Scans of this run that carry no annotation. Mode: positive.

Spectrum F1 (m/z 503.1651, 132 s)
> 151.0388 / 32
> 153.0548 / 74
> 179.0334 / 429
> 181.0488 / 35
> 194.0444 / 37
> 196.0606 / 64
> 208.0601 / 718
> 209.0636 / 58
> 234.0751 / 71
> 260.0909 / 49
> 262.1058 / 102
> 288.0862 / 52
> 457.1595 / 999
> 458.1624 / 256
> 459.1655 / 49
> 485.1547 / 33
> 501.1490 / 51
> 503.1644 / 407

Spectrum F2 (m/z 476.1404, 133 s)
> 228.0863 / 21
> 256.0825 / 122
> 284.0777 / 141
> 312.0722 / 999
> 313.0742 / 180
> 314.0751 / 20
> 344.0977 / 178
> 444.1126 / 27
> 459.2779 / 32

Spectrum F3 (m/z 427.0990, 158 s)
> 151.0384 / 109
> 178.0491 / 70
> 179.0332 / 454
> 195.0287 / 67
> 196.0604 / 321
> 208.0596 / 366
> 220.0603 / 101
> 222.0752 / 122
> 248.0552 / 222
> 250.1071 / 73
> 264.1229 / 999
> 265.1276 / 164
> 266.0653 / 381
> 292.1183 / 399
> 293.1207 / 75
> 294.0611 / 240
> 395.0732 / 421
> 427.0997 / 364

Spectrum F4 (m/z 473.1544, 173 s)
> 103.0540 / 24
> 105.0690 / 55
> 120.0804 / 46
> 151.0394 / 48
> 153.0542 / 22
> 179.0336 / 174
> 194.0446 / 40
> 196.0600 / 21
> 206.0450 / 21
> 249.0394 / 21
> 296.0904 / 41
> 298.1068 / 999
> 299.1101 / 175
> 326.1020 / 287
> 327.1042 / 43
> 413.2634 / 44
> 473.1541 / 37

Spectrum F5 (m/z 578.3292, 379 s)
> 396.2733 / 10
> 416.2762 / 30
> 417.2804 / 8
> 542.3957 / 7
> 574.4213 / 18
> 575.4201 / 7
> 578.3286 / 999

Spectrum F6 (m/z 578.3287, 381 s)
> 337.2359 / 10
> 382.2948 / 5
> 396.2719 / 12
> 416.2762 / 29
> 417.2785 / 8
> 418.2885 / 5
> 420.2401 / 6
> 542.3939 / 8
> 560.3142 / 5
> 574.4180 / 11
> 575.4275 / 6
> 578.3285 / 999

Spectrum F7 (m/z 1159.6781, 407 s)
> 418.2919 / 27
> 434.2570 / 23
> 440.2733 / 27
> 580.3439 / 649
> 581.3472 / 202
> 582.3502 / 34
> 596.3113 / 205
> 597.3149 / 89
> 598.3160 / 35
> 602.3260 / 999
> 603.3291 / 300
> 604.3313 / 63
> 1153.6658 / 20
> 1154.6667 / 25

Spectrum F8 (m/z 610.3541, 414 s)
> 270.0262 / 50
> 394.2956 / 23
> 395.2979 / 55
> 416.2758 / 77
> 431.2216 / 44
> 432.2186 / 300
> 433.2204 / 76
> 449.2225 / 36
> 450.2279 / 83
> 451.2302 / 23
> 452.2292 / 34
> 578.3284 / 404
> 579.3314 / 126
> 580.3351 / 28
> 607.3292 / 31
> 608.3389 / 460
> 608.3741 / 86
> 610.3546 / 999

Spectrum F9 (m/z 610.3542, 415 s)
> 270.0270 / 38
> 394.2949 / 27
> 395.2967 / 45
> 416.2759 / 81
> 431.2207 / 48
> 432.2179 / 250
> 433.2220 / 72
> 449.2259 / 29
> 450.2280 / 93
> 452.2291 / 32
> 491.2343 / 28
> 550.3335 / 27
> 578.3282 / 296
> 579.3306 / 127
> 607.3306 / 44
> 608.3387 / 431
> 608.3741 / 111
> 610.3542 / 999

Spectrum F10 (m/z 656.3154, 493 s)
> 179.0335 / 106
> 220.0606 / 28
> 222.0758 / 999
> 223.0788 / 122
> 240.0859 / 143
> 337.2728 / 161
> 338.2758 / 44

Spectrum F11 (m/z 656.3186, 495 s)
> 179.0334 / 120
> 220.0601 / 27
> 222.0758 / 999
> 223.0789 / 115
> 240.0863 / 139
> 337.2729 / 116
> 338.2764 / 23

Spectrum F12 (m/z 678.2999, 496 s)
> 120.9866 / 24
> 179.0336 / 63
> 184.8890 / 10
> 222.0758 / 461
> 223.0789 / 71
> 224.0810 / 13
> 242.0418 / 14
> 244.0576 / 286
> 245.0611 / 32
> 342.0341 / 55
> 457.2308 / 42
> 458.2346 / 17
> 607.3302 / 112
> 608.3334 / 45
> 609.3354 / 13
> 625.3403 / 21
> 676.2842 / 29
> 678.2990 / 999

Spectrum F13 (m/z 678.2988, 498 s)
> 120.9858 / 15
> 179.0329 / 66
> 180.0352 / 11
> 222.0756 / 540
> 223.0788 / 65
> 244.0576 / 290
> 245.0611 / 40
> 337.2731 / 11
> 342.0346 / 36
> 439.2202 / 11
> 457.2317 / 55
> 607.3295 / 134
> 608.3323 / 46
> 625.3401 / 18
> 676.2817 / 49
> 678.2992 / 999

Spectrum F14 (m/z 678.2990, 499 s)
> 120.9862 / 19
> 158.9641 / 17
> 179.0340 / 68
> 184.8904 / 13
> 222.0756 / 499
> 223.0783 / 68
> 242.0420 / 17
> 244.0579 / 261
> 245.0611 / 37
> 342.0347 / 39
> 439.2209 / 13
> 457.2323 / 32
> 607.3312 / 126
> 608.3322 / 43
> 625.3396 / 18
> 660.2863 / 14
> 676.2871 / 42
> 678.2996 / 999

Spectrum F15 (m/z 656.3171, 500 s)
> 151.0385 / 26
> 179.0336 / 130
> 220.0613 / 39
> 222.0759 / 999
> 223.0793 / 125
> 240.0862 / 142
> 241.0899 / 21
> 337.2739 / 106
> 338.2769 / 23

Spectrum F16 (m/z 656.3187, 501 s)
> 179.0336 / 116
> 222.0759 / 999
> 223.0795 / 126
> 240.0865 / 135
> 337.2726 / 104
> 338.2764 / 23

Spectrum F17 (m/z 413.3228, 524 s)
> 107.9663 / 7
> 114.0550 / 11
> 120.9869 / 29
> 158.9636 / 8
> 273.0278 / 77
> 274.0305 / 10
> 301.1398 / 18
> 392.3125 / 9
> 410.3266 / 7
> 411.3025 / 7
> 413.3226 / 999

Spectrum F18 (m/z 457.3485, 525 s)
> 107.9645 / 13
> 120.9866 / 121
> 129.9875 / 14
> 158.9642 / 10
> 184.8880 / 39
> 252.9197 / 11
> 256.9619 / 13
> 273.0283 / 40
> 413.1844 / 139
> 413.2658 / 39
> 414.1872 / 42
> 414.2666 / 20
> 436.3715 / 14
> 454.2863 / 11
> 455.1882 / 30
> 455.2170 / 14
> 455.3347 / 16
> 457.3487 / 999

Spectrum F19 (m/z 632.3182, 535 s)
> 120.9870 / 32
> 164.0704 / 23
> 179.0336 / 122
> 184.8894 / 23
> 220.0601 / 44
> 222.0757 / 999
> 223.0791 / 120
> 240.0863 / 154
> 313.2734 / 155
> 314.2755 / 34
> 630.3561 / 21

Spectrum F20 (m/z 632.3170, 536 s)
> 179.0332 / 134
> 220.0600 / 41
> 222.0757 / 999
> 223.0786 / 142
> 240.0860 / 122
> 313.2729 / 185
> 314.2770 / 29

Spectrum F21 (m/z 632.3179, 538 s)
> 120.9865 / 32
> 151.0390 / 22
> 179.0334 / 113
> 192.0651 / 20
> 220.0597 / 49
> 222.0759 / 999
> 223.0790 / 100
> 240.0863 / 160
> 241.0891 / 22
> 313.2737 / 150
> 314.2770 / 44
> 630.3564 / 22

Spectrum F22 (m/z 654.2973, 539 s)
> 120.9868 / 112
> 179.0336 / 103
> 184.8877 / 36
> 222.0755 / 645
> 223.0788 / 74
> 244.0573 / 261
> 245.0608 / 51
> 286.9738 / 16
> 313.2717 / 22
> 316.9799 / 22
> 337.2740 / 26
> 339.2897 / 24
> 342.0341 / 54
> 433.2320 / 28
> 650.2636 / 32
> 651.2659 / 17
> 652.2823 / 75
> 654.2993 / 999

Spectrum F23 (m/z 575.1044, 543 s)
> 107.9651 / 72
> 120.9866 / 364
> 136.9611 / 45
> 158.9635 / 82
> 177.1112 / 44
> 184.8884 / 199
> 286.9723 / 83
> 320.8650 / 40
> 388.8504 / 40
> 388.9004 / 44
> 392.3183 / 57
> 410.3257 / 123
> 410.8781 / 44
> 411.3256 / 59
> 571.3484 / 41
> 573.3985 / 57
> 573.4327 / 44
> 575.1038 / 999

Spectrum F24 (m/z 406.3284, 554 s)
> 120.9868 / 24
> 129.9871 / 15
> 222.9115 / 13
> 236.1618 / 11
> 360.3228 / 529
> 361.3264 / 128
> 362.3304 / 20
> 406.3281 / 999

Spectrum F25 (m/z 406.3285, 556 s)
> 120.9864 / 14
> 136.9613 / 14
> 158.9649 / 14
> 250.1768 / 11
> 360.3226 / 541
> 361.3271 / 115
> 362.3302 / 13
> 406.3280 / 999

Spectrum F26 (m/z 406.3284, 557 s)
> 120.9869 / 13
> 136.9611 / 12
> 158.9632 / 12
> 222.9104 / 17
> 250.1775 / 19
> 339.1576 / 12
> 360.3226 / 558
> 361.3259 / 122
> 362.3294 / 11
> 406.3280 / 999

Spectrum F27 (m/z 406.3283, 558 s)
> 120.9861 / 28
> 129.9867 / 15
> 135.0025 / 11
> 136.9605 / 17
> 158.9627 / 21
> 222.9115 / 24
> 250.1796 / 11
> 339.1562 / 12
> 360.3228 / 500
> 361.3260 / 106
> 362.3281 / 11
> 406.3283 / 999

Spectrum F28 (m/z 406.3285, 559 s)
> 120.9866 / 25
> 129.9873 / 20
> 135.0028 / 15
> 136.9605 / 26
> 158.9622 / 23
> 222.9128 / 18
> 339.1574 / 12
> 360.3222 / 562
> 361.3262 / 146
> 362.3268 / 15
> 406.3279 / 999

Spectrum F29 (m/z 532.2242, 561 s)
> 120.9871 / 354
> 133.0859 / 30
> 158.9624 / 45
> 184.8882 / 55
> 256.9608 / 180
> 324.9488 / 25
> 350.8739 / 25
> 358.3071 / 999
> 359.3106 / 280
> 360.3228 / 283
> 361.3253 / 45
> 376.3185 / 56
> 404.3126 / 113
> 529.3696 / 154
> 529.4050 / 106
> 530.3726 / 81
> 530.4105 / 34
> 532.2238 / 438

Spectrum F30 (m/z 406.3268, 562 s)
> 107.9667 / 12
> 120.9863 / 50
> 129.9875 / 23
> 131.1173 / 15
> 135.0016 / 20
> 136.9592 / 22
> 158.9633 / 40
> 184.8888 / 14
> 222.9121 / 33
> 236.1629 / 12
> 360.3227 / 567
> 361.3257 / 109
> 362.3315 / 20
> 406.3282 / 999

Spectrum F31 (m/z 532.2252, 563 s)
> 120.9863 / 729
> 158.9636 / 58
> 184.8887 / 128
> 256.9617 / 253
> 336.3270 / 104
> 350.8747 / 49
> 358.3071 / 999
> 359.3098 / 267
> 360.3225 / 228
> 372.9011 / 52
> 376.3170 / 63
> 404.3129 / 180
> 529.2485 / 52
> 529.3698 / 316
> 529.4055 / 135
> 530.3712 / 75
> 530.4086 / 74
> 532.2248 / 452

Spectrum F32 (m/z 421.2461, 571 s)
> 120.9868 / 999
> 129.9875 / 48
> 158.9638 / 173
> 184.8873 / 96
> 188.9750 / 56
> 196.9973 / 685
> 197.9983 / 49
> 216.9221 / 61
> 218.9209 / 43
> 218.9843 / 132
> 242.8457 / 41
> 282.8858 / 102
> 286.9723 / 150
> 309.1226 / 659
> 310.1247 / 121
> 341.2644 / 41
> 419.2971 / 52
> 421.2460 / 456

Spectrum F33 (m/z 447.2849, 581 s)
> 107.9665 / 66
> 120.9867 / 128
> 128.9532 / 20
> 158.9633 / 59
> 174.9380 / 29
> 184.8879 / 30
> 226.9537 / 34
> 282.8849 / 20
> 337.1763 / 32
> 392.2307 / 44
> 393.2394 / 53
> 443.3328 / 51
> 443.3604 / 30
> 444.3368 / 25
> 444.3629 / 20
> 445.3274 / 61
> 445.3657 / 25
> 447.2860 / 999

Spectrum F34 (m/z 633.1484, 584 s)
> 120.9867 / 65
> 158.9628 / 18
> 184.8878 / 20
> 222.0758 / 14
> 226.9516 / 16
> 256.9604 / 9
> 286.9721 / 8
> 295.9717 / 9
> 355.0681 / 10
> 356.0702 / 10
> 362.9244 / 15
> 372.1010 / 8
> 630.3578 / 12
> 631.1149 / 10
> 631.3611 / 10
> 631.4377 / 21
> 631.4747 / 9
> 633.1487 / 999

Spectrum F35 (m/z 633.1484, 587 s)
> 120.9869 / 160
> 135.0024 / 32
> 158.9633 / 36
> 184.8886 / 55
> 222.0760 / 14
> 226.9505 / 61
> 256.9622 / 31
> 286.9707 / 20
> 294.9393 / 43
> 295.9731 / 21
> 316.9840 / 22
> 362.9263 / 28
> 430.9117 / 14
> 630.3587 / 22
> 631.1149 / 22
> 631.3627 / 15
> 631.4399 / 28
> 633.1483 / 999

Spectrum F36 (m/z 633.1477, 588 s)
> 120.9870 / 189
> 135.0018 / 32
> 158.9637 / 79
> 184.8888 / 45
> 222.0761 / 37
> 226.9506 / 100
> 256.9612 / 42
> 294.9403 / 41
> 295.9731 / 25
> 430.9115 / 26
> 629.4579 / 36
> 630.3597 / 33
> 630.3848 / 30
> 631.1137 / 45
> 631.3609 / 26
> 631.4354 / 57
> 631.4752 / 44
> 633.1486 / 999

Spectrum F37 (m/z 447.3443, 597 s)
> 106.9513 / 16
> 107.9667 / 24
> 120.9865 / 128
> 128.9516 / 14
> 135.0024 / 15
> 136.9606 / 15
> 158.9633 / 45
> 174.9383 / 40
> 175.9540 / 15
> 226.9497 / 24
> 242.9235 / 16
> 256.9619 / 19
> 282.8865 / 19
> 369.2967 / 70
> 370.3013 / 19
> 443.3332 / 49
> 444.3348 / 30
> 447.3433 / 999

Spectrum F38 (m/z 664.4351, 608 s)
> 120.9867 / 457
> 133.0852 / 119
> 158.9634 / 38
> 177.1113 / 64
> 184.8881 / 57
> 188.1029 / 24
> 256.9618 / 177
> 286.9728 / 35
> 324.9507 / 43
> 377.2146 / 28
> 392.9357 / 61
> 460.9235 / 51
> 531.3643 / 24
> 653.4446 / 58
> 653.9455 / 72
> 661.9586 / 174
> 662.4592 / 131
> 664.4355 / 999

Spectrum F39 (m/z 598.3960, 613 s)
> 120.9867 / 682
> 133.0856 / 84
> 158.9640 / 46
> 177.1121 / 44
> 184.8883 / 71
> 226.9506 / 94
> 256.9618 / 372
> 324.9492 / 56
> 392.9374 / 53
> 460.9221 / 37
> 461.2662 / 36
> 531.3632 / 72
> 587.4053 / 62
> 595.4886 / 167
> 595.9192 / 57
> 596.4202 / 47
> 596.4927 / 77
> 598.3961 / 999

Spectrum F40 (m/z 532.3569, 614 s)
> 120.9868 / 418
> 133.0850 / 50
> 144.0756 / 18
> 158.9636 / 33
> 166.0901 / 45
> 177.1127 / 26
> 184.8892 / 41
> 188.1031 / 15
> 210.1158 / 14
> 226.9509 / 53
> 256.9616 / 247
> 286.9721 / 20
> 295.9729 / 16
> 395.2266 / 18
> 525.2870 / 19
> 528.3260 / 15
> 529.3691 / 34
> 532.3574 / 999

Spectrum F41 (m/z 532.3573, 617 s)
> 120.9871 / 999
> 121.9907 / 35
> 133.0849 / 36
> 158.9636 / 88
> 163.1123 / 22
> 177.1121 / 25
> 184.8888 / 83
> 226.9509 / 125
> 256.9617 / 528
> 286.9726 / 45
> 324.9487 / 23
> 325.9821 / 29
> 350.8754 / 32
> 358.3071 / 43
> 418.8604 / 27
> 529.2496 / 38
> 529.3701 / 55
> 532.3585 / 779

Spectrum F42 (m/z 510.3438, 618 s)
> 120.9869 / 457
> 129.9873 / 75
> 133.0851 / 56
> 136.9617 / 41
> 144.0777 / 32
> 158.9639 / 36
> 184.8880 / 48
> 226.9524 / 42
> 242.9250 / 44
> 256.9613 / 58
> 286.9710 / 132
> 316.9826 / 94
> 371.1624 / 32
> 506.3130 / 41
> 507.2722 / 63
> 507.3654 / 50
> 508.4853 / 32
> 510.3440 / 999

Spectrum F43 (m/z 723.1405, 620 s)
> 118.9702 / 15
> 120.9865 / 346
> 158.9638 / 24
> 184.8889 / 28
> 218.9840 / 18
> 226.9509 / 32
> 242.9246 / 11
> 256.9618 / 45
> 286.9724 / 65
> 310.9103 / 12
> 316.9826 / 32
> 378.8657 / 12
> 384.9684 / 13
> 392.9356 / 11
> 450.8915 / 13
> 490.9317 / 17
> 520.9449 / 20
> 723.1406 / 999

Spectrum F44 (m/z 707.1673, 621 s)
> 120.9866 / 484
> 129.9871 / 37
> 158.9635 / 139
> 184.8874 / 35
> 226.9510 / 120
> 256.9620 / 50
> 286.9724 / 79
> 294.9380 / 64
> 295.9713 / 52
> 362.9259 / 86
> 430.9122 / 84
> 571.3943 / 42
> 639.4933 / 91
> 640.4963 / 44
> 645.4880 / 34
> 703.4941 / 89
> 704.4987 / 68
> 707.1664 / 999

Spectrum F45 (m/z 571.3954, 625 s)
> 120.9869 / 119
> 129.9872 / 16
> 136.9599 / 17
> 158.9634 / 44
> 184.8881 / 19
> 226.9513 / 135
> 256.9609 / 29
> 265.9622 / 17
> 286.9715 / 19
> 294.9393 / 30
> 295.9734 / 35
> 300.9860 / 17
> 362.9260 / 31
> 513.4092 / 16
> 567.4578 / 42
> 568.4604 / 19
> 569.3740 / 14
> 571.3952 / 999

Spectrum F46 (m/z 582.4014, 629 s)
> 115.1115 / 51
> 118.9712 / 71
> 120.9868 / 267
> 158.9632 / 46
> 173.1523 / 67
> 184.8888 / 66
> 226.9507 / 83
> 242.9253 / 75
> 256.9612 / 107
> 286.9713 / 70
> 310.9139 / 42
> 316.9834 / 51
> 447.2870 / 44
> 579.3503 / 58
> 579.4938 / 265
> 580.3447 / 765
> 580.4959 / 139
> 582.4008 / 999

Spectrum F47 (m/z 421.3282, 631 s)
> 120.9866 / 648
> 129.9860 / 20
> 158.9636 / 39
> 216.9222 / 84
> 218.9192 / 30
> 218.9843 / 39
> 226.9512 / 60
> 256.9619 / 23
> 286.9725 / 121
> 418.3436 / 23
> 419.3127 / 15
> 421.3277 / 999

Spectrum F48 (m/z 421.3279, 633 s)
> 120.9868 / 999
> 129.9874 / 37
> 158.9634 / 61
> 188.9729 / 25
> 216.9230 / 102
> 218.9192 / 30
> 218.9851 / 49
> 226.9508 / 68
> 256.9630 / 25
> 286.9730 / 158
> 355.1490 / 23
> 418.3448 / 32
> 421.3280 / 838

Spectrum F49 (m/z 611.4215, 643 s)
> 115.1119 / 99
> 118.9705 / 49
> 120.9868 / 410
> 135.0027 / 72
> 136.9605 / 75
> 158.9630 / 39
> 173.1536 / 68
> 184.8871 / 40
> 226.9500 / 42
> 256.9613 / 94
> 270.9753 / 45
> 272.9356 / 83
> 286.9714 / 38
> 316.9830 / 80
> 408.8777 / 35
> 608.3792 / 39
> 609.5038 / 31
> 611.4224 / 999

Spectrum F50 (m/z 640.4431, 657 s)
> 115.1113 / 45
> 117.0915 / 38
> 120.9870 / 403
> 129.9869 / 75
> 135.0027 / 47
> 136.9617 / 28
> 158.9634 / 33
> 173.1536 / 51
> 226.9498 / 38
> 256.9627 / 61
> 265.9623 / 44
> 286.9725 / 81
> 295.9716 / 66
> 298.9726 / 30
> 302.9453 / 35
> 316.9842 / 30
> 638.4648 / 29
> 640.4436 / 999

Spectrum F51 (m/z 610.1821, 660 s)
> 120.9868 / 287
> 129.9868 / 108
> 147.0653 / 116
> 149.0446 / 157
> 221.0841 / 110
> 239.0948 / 151
> 265.9622 / 87
> 266.9985 / 121
> 281.0502 / 230
> 285.0092 / 180
> 299.0614 / 201
> 355.0696 / 999
> 356.0704 / 245
> 357.0679 / 167
> 371.0996 / 69
> 415.0352 / 71
> 418.9955 / 69
> 610.1826 / 539

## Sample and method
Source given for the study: culture-fungus
MS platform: maXis
Study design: A deep-sea marine fungus from Antarctic trench sediment was grown on rice medium and extracted with methanol. The extract was separated by vacuum liquid chromatography into fractions, which were analysed by LC-MS.
Medium: rice
Method: maXis QTOF LC-MS
Material: fungal culture extract on rice medium
Study: Deep Sea Marine Fungus VLC Fractions
